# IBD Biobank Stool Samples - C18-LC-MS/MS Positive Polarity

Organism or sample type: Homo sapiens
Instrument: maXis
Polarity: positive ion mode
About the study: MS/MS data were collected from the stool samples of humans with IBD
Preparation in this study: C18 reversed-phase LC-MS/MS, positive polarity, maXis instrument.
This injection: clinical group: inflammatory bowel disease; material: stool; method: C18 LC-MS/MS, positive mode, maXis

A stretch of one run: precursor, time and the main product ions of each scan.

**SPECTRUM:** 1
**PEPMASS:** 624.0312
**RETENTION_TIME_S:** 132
Ion m/z      rel_int
622.0287     999
558.0151     46
540.0045     125
477.9879     50
475.9933     28
455.9864     30
415.9714     21
413.9757     22
393.9708     38
$$$$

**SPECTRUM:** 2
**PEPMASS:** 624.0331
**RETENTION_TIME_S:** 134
Ion m/z      rel_int
622.0289     999
558.0146     36
540.0041     114
477.9873     35
475.9911     25
455.9859     22
393.9688     28
$$$$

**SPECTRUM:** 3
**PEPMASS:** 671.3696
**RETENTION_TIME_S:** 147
Ion m/z      rel_int
456.2679     153
455.2607     281
438.2336     141
410.2479     175
384.2227     438
356.2259     205
311.1732     145
288.1525     309
285.1534     451
229.1369     156
228.1317     999
217.1172     656
215.1372     150
200.1389     443
187.1090     138
183.1119     147
169.0965     166
141.0998     151
$$$$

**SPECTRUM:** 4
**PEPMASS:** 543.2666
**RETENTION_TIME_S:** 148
Ion m/z      rel_int
510.1927     117
482.1977     60
440.1597     48
439.1551     253
393.2234     44
337.2032     37
336.2029     193
324.1289     72
306.1188     57
280.1353     180
279.1333     999
237.1336     67
195.0867     187
182.0810     42
167.0922     37
166.0601     45
136.0760     43
110.0713     388
$$$$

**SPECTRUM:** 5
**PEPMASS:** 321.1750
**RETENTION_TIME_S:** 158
Ion m/z      rel_int
321.1745     229
304.1676     176
303.1629     574
279.1084     201
260.1485     156
252.1213     269
251.1131     344
249.1543     211
248.1478     291
243.1435     468
183.0865     171
180.0976     201
166.0818     220
164.0672     999
160.0903     174
136.0731     494
130.0633     160
110.0591     170
$$$$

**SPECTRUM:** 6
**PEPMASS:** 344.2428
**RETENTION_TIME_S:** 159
Ion m/z      rel_int
342.1685     188
325.1611     83
324.1596     190
297.1101     58
279.1016     86
252.1165     214
251.1090     490
245.1767     203
231.1615     135
223.1143     78
213.1510     185
199.1729     162
186.1614     116
185.1588     999
180.0944     82
173.1214     75
167.0215     121
132.0972     76
$$$$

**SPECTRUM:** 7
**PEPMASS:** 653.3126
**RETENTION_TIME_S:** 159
Ion m/z      rel_int
653.3130     999
361.1408     23
300.1479     16
260.1881     23
256.1201     25
235.0970     19
215.1281     18
215.0904     16
201.1118     22
201.0932     16
187.0971     17
185.1221     19
172.1044     16
171.1115     20
147.1060     29
136.0700     20
129.0977     19
120.0752     21
$$$$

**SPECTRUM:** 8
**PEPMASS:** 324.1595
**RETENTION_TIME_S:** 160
Ion m/z      rel_int
324.1590     999
280.1055     133
279.1022     612
253.1199     140
252.1172     787
251.1092     844
237.0931     44
234.1054     51
221.0963     51
183.0591     62
182.0750     337
180.0970     48
165.0497     110
164.0655     513
137.0720     63
137.0548     255
136.0709     801
126.0872     357
$$$$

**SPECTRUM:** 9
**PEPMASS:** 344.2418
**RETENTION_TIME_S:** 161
Ion m/z      rel_int
253.1267     69
251.1080     130
231.1601     181
229.1449     67
213.1512     206
192.0695     69
187.1012     66
186.1608     78
185.1578     999
180.0930     59
173.1221     63
147.0361     63
136.0838     55
132.0970     83
120.0763     57
110.0680     97
109.0717     51
109.0489     52
$$$$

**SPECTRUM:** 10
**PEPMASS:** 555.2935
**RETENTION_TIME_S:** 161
Ion m/z      rel_int
541.2411     60
511.2300     52
412.1700     63
395.1390     50
355.1523     84
284.1122     80
266.0992     54
240.1216     67
230.1484     192
229.1461     999
217.1070     48
187.1342     49
183.1415     70
180.0963     63
156.0033     52
155.0765     68
136.0700     80
129.0581     47
$$$$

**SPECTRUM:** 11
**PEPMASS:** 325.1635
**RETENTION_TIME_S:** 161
Ion m/z      rel_int
280.1023     130
279.1000     206
252.1164     608
251.1078     375
236.0830     126
235.1136     148
212.0992     223
182.0746     441
180.0923     133
165.0505     178
164.0651     661
156.0734     162
138.0547     155
137.0747     127
137.0540     162
136.0714     999
130.0131     112
126.0872     323
$$$$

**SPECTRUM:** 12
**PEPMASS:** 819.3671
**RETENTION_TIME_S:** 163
Ion m/z      rel_int
819.3677     999
620.1861     12
385.1284     18
365.1718     12
329.1461     13
284.9893     28
254.1164     12
247.1117     12
231.0820     12
226.0964     14
219.1296     20
201.0975     13
200.1091     12
177.0934     13
155.9939     28
136.0559     14
133.0714     28
129.0849     11
$$$$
